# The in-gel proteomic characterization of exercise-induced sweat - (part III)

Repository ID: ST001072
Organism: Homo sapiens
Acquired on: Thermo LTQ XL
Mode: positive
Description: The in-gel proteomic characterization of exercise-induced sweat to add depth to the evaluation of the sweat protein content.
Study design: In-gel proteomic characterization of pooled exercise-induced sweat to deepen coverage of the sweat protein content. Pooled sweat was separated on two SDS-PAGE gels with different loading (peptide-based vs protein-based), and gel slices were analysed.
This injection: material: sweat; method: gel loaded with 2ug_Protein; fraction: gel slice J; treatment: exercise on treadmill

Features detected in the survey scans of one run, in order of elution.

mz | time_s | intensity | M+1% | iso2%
424.217 | 2383 | 1.1e6 | - | -
719.388 | 2383 | 1.0e6 | 84 | -
825.444 | 2383 | 1.0e6 | - | -
383.227 | 2383 | 1.0e6 | - | -
783.408 | 2383 | 9.4e5 | 130 | -
560.305 | 2383 | 9.3e5 | - | -
1020.510 | 2383 | 8.8e5 | 61 | -
705.873 | 2383 | 8.8e5 | - | -
836.441 | 2383 | 8.6e5 | - | -
463.289 | 2383 | 7.9e5 | - | -
750.437 | 2383 | 7.5e5 | - | -
401.238 | 2383 | 7.4e5 | - | -
728.370 | 2383 | 7.3e5 | - | -
496.310 | 2383 | 7.0e5 | - | -
768.902 | 2383 | 6.1e5 | - | -
943.829 | 2383 | 6.0e5 | 162 | -
526.260 | 2383 | 5.8e5 | - | -
534.254 | 2383 | 5.8e5 | - | -
934.441 | 2383 | 5.7e5 | - | -
988.566 | 2383 | 5.6e5 | - | -
1408.234 | 2383 | 5.5e5 | 179 | -
812.596 | 2383 | 5.5e5 | - | -
399.689 | 2383 | 5.4e5 | 40 | -
1534.834 | 2383 | 5.4e5 | 229 | -
872.181 | 2383 | 5.3e5 | - | -
941.161 | 2383 | 4.9e5 | 181 | -
1362.226 | 2383 | 4.8e5 | - | -
1116.627 | 2383 | 4.8e5 | 89 | -
783.242 | 2383 | 4.7e5 | - | -
998.486 | 2383 | 4.6e5 | - | -
732.425 | 2383 | 4.4e5 | - | -
559.318 | 2383 | 4.3e5 | - | -
357.248 | 2386 | 8.8e5 | - | -
1836.944 | 2386 | 6.6e5 | 117 | 74
1217.973 | 2386 | 5.8e5 | 195 | -
1223.295 | 2386 | 5.6e5 | 146 | -
984.493 | 2386 | 4.9e5 | - | -
918.974 | 2390 | 8.4e6 | 103 | -
926.957 | 2390 | 3.2e6 | 104 | -
777.160 | 2390 | 2.8e6 | 50 | -
776.910 | 2390 | 1.6e6 | 153 | -
934.943 | 2390 | 1.2e6 | 89 | -
1225.631 | 2390 | 6.0e5 | - | -
671.637 | 2390 | 5.9e5 | - | -
1225.298 | 2390 | 5.5e5 | - | -
920.967 | 2390 | 5.4e5 | - | -
1225.968 | 2390 | 4.3e5 | - | -
929.967 | 2395 | 9.3e5 | 109 | -
1051.504 | 2395 | 7.1e5 | 151 | -
1052.506 | 2395 | 6.3e5 | - | -
937.948 | 2395 | 4.6e5 | - | -
596.621 | 2410 | 1.0e6 | 65 | -
938.451 | 2410 | 5.4e5 | - | -
638.841 | 2410 | 4.6e5 | - | -
894.429 | 2416 | 5.5e5 | 100 | -
832.187 | 2434 | 2.8e6 | 60 | -
831.936 | 2434 | 1.4e6 | 163 | -
1255.197 | 2434 | 8.9e5 | - | -
689.079 | 2434 | 6.4e5 | 75 | -
688.829 | 2434 | 6.0e5 | 117 | -
747.910 | 2434 | 4.9e5 | - | -
836.442 | 2439 | 5.6e5 | - | -
835.690 | 2444 | 1.7e6 | 54 | -
835.940 | 2444 | 1.3e6 | - | -
667.325 | 2444 | 9.8e5 | - | -
667.074 | 2444 | 9.5e5 | 63 | -
809.394 | 2444 | 7.1e5 | 110 | -
709.866 | 2453 | 1.1e6 | - | -
709.615 | 2459 | 1.2e6 | 65 | -
709.366 | 2459 | 7.1e5 | 44 | -
796.919 | 2465 | 2.2e6 | 87 | -
1592.832 | 2465 | 1.3e6 | 83 | 38
945.485 | 2465 | 6.6e5 | 152 | -
357.249 | 2465 | 6.5e5 | - | -
1198.611 | 2465 | 4.9e5 | - | -
807.910 | 2465 | 4.7e5 | - | -
708.375 | 2471 | 5.4e5 | - | -
1425.550 | 2483 | 5.2e5 | 151 | -
1255.156 | 2502 | 9.4e6 | 182 | -
657.233 | 2502 | 7.3e6 | 27 | 6
366.138 | 2502 | 3.0e6 | 15 | -
1882.228 | 2502 | 2.8e6 | 186 | -
1554.115 | 2502 | 1.8e6 | 168 | -
819.285 | 2502 | 7.4e5 | 38 | -
1473.089 | 2502 | 7.0e5 | 144 | -
1736.680 | 2502 | 6.3e5 | 177 | -
495.180 | 2502 | 5.5e5 | - | -
1409.070 | 2502 | 5.0e5 | - | -
1615.702 | 2502 | 4.7e5 | 90 | 49
528.190 | 2502 | 4.3e5 | - | -
1268.831 | 2509 | 1.6e6 | 186 | -
941.868 | 2509 | 1.2e6 | 68 | -
698.259 | 2509 | 7.4e5 | - | -
941.617 | 2509 | 6.5e5 | 165 | -
1761.760 | 2509 | 5.5e5 | 112 | 80
1902.736 | 2509 | 4.4e5 | 195 | -
694.546 | 2516 | 2.2e6 | - | -
694.346 | 2516 | 2.2e6 | - | -
694.746 | 2516 | 1.5e6 | - | -
867.931 | 2516 | 1.4e6 | - | -
867.681 | 2516 | 1.3e6 | 91 | -
694.146 | 2516 | 1.2e6 | 46 | -
694.947 | 2516 | 9.3e5 | - | -
867.430 | 2516 | 7.6e5 | 81 | -
881.382 | 2516 | 4.8e5 | 64 | -
1263.149 | 2521 | 6.6e5 | 29 | 41
1262.816 | 2527 | 6.0e5 | 61 | 68
1894.222 | 2527 | 4.7e5 | 43 | 39
1263.483 | 2539 | 4.8e5 | - | -
809.431 | 2546 | 5.1e5 | - | -
919.478 | 2552 | 4.7e5 | - | -
681.842 | 2586 | 2.4e6 | 31 | -
682.594 | 2586 | 1.7e6 | - | -
908.787 | 2586 | 6.8e5 | - | -
865.421 | 2586 | 5.9e5 | 81 | -
993.493 | 2599 | 9.5e5 | 111 | -
901.864 | 2611 | 1.7e6 | 7 | -
902.064 | 2611 | 1.6e6 | - | -
901.663 | 2611 | 1.4e6 | 23 | -
902.265 | 2611 | 1.0e6 | - | -
902.465 | 2611 | 5.7e5 | - | -
901.462 | 2611 | 5.2e5 | - | -
929.816 | 2633 | 9.1e5 | - | -
1115.778 | 2633 | 8.0e5 | 60 | -
930.150 | 2640 | 4.3e6 | 95 | -
929.983 | 2640 | 2.9e6 | 169 | -
1115.978 | 2640 | 1.4e6 | - | -
1116.178 | 2640 | 1.3e6 | - | -
1116.378 | 2640 | 1.1e6 | - | -
1116.577 | 2640 | 8.8e5 | - | -
885.425 | 2640 | 7.9e5 | 89 | -
837.064 | 2646 | 1.7e6 | 133 | -
927.484 | 2669 | 2.8e7 | 101 | -
927.318 | 2669 | 1.8e7 | 175 | -
1112.979 | 2669 | 1.2e7 | 11 | -
1113.179 | 2669 | 1.1e7 | 4 | -
1112.779 | 2669 | 1.1e7 | 19 | -
1113.379 | 2669 | 7.8e6 | 3 | -
1112.578 | 2669 | 7.3e6 | 63 | 1
927.151 | 2669 | 6.1e6 | - | -
1112.378 | 2669 | 2.3e6 | - | -
1110.581 | 2669 | 1.4e6 | 88 | -
1110.832 | 2669 | 1.2e6 | - | -
1110.176 | 2669 | 1.2e6 | - | -
1110.372 | 2669 | 1.1e6 | - | -
1143.093 | 2669 | 1.1e6 | - | -
1390.972 | 2669 | 9.7e5 | - | -
1143.343 | 2669 | 9.4e5 | - | -
1109.975 | 2669 | 8.8e5 | - | -
922.812 | 2669 | 8.5e5 | 108 | -
930.982 | 2669 | 8.2e5 | - | -
1111.334 | 2669 | 7.4e5 | - | -
1109.775 | 2669 | 7.3e5 | - | -
922.645 | 2669 | 6.0e5 | 136 | -
1003.792 | 2669 | 5.3e5 | - | -
1109.574 | 2669 | 4.6e5 | - | -
1107.367 | 2669 | 4.4e5 | - | -
924.648 | 2675 | 1.7e6 | 180 | -
924.481 | 2675 | 1.2e6 | 199 | -
878.434 | 2675 | 7.6e5 | 38 | -
779.950 | 2675 | 6.9e5 | - | -
795.129 | 2675 | 6.0e5 | - | -
924.314 | 2675 | 5.9e5 | - | -
1008.540 | 2675 | 5.0e5 | 139 | -
1143.594 | 2675 | 4.4e5 | - | -
797.420 | 2681 | 1.1e6 | - | -
931.148 | 2681 | 4.4e5 | - | -
891.429 | 2693 | 6.7e5 | - | -
891.228 | 2693 | 5.6e5 | - | -
891.629 | 2693 | 4.6e5 | - | -
815.949 | 2753 | 1.2e6 | 65 | -
816.200 | 2753 | 1.1e6 | - | -
815.699 | 2753 | 6.6e5 | 63 | -
657.232 | 2767 | 7.3e5 | 29 | 7
1064.353 | 2767 | 6.4e5 | - | -
1064.152 | 2767 | 5.7e5 | - | -
1473.896 | 2767 | 5.4e5 | 205 | -
888.029 | 2804 | 1.2e6 | - | -
887.829 | 2804 | 9.4e5 | - | -
888.230 | 2804 | 9.2e5 | - | -
888.430 | 2804 | 7.3e5 | - | -
888.630 | 2804 | 6.6e5 | - | -
887.629 | 2804 | 4.8e5 | - | -
860.208 | 2812 | 7.0e5 | - | -
859.807 | 2812 | 6.6e5 | - | -
860.008 | 2820 | 7.0e5 | - | -
856.808 | 2927 | 1.8e6 | - | -
857.009 | 2927 | 1.4e6 | - | -
856.608 | 2927 | 1.2e6 | 26 | -
857.209 | 2927 | 9.3e5 | - | -
1070.759 | 2927 | 6.4e5 | 22 | -
857.409 | 2927 | 5.2e5 | - | -
856.408 | 2927 | 4.9e5 | - | -
959.200 | 2943 | 5.5e5 | 171 | -
939.159 | 3482 | 2.3e6 | 157 | -
939.160 | 3640 | 7.4e6 | 146 | -
944.492 | 3640 | 2.2e6 | 140 | -
704.871 | 3640 | 1.7e6 | 49 | -
704.620 | 3640 | 1.1e6 | 117 | -
798.371 | 3640 | 8.2e5 | 33 | 6
824.441 | 3640 | 5.0e5 | 86 | -
943.830 | 3640 | 4.9e5 | 154 | -
897.440 | 3640 | 4.7e5 | 36 | -
1069.524 | 3640 | 4.5e5 | 45 | -
1112.978 | 3655 | 6.3e5 | - | -
1112.778 | 3655 | 5.0e5 | 27 | -
1113.178 | 3655 | 4.6e5 | - | -
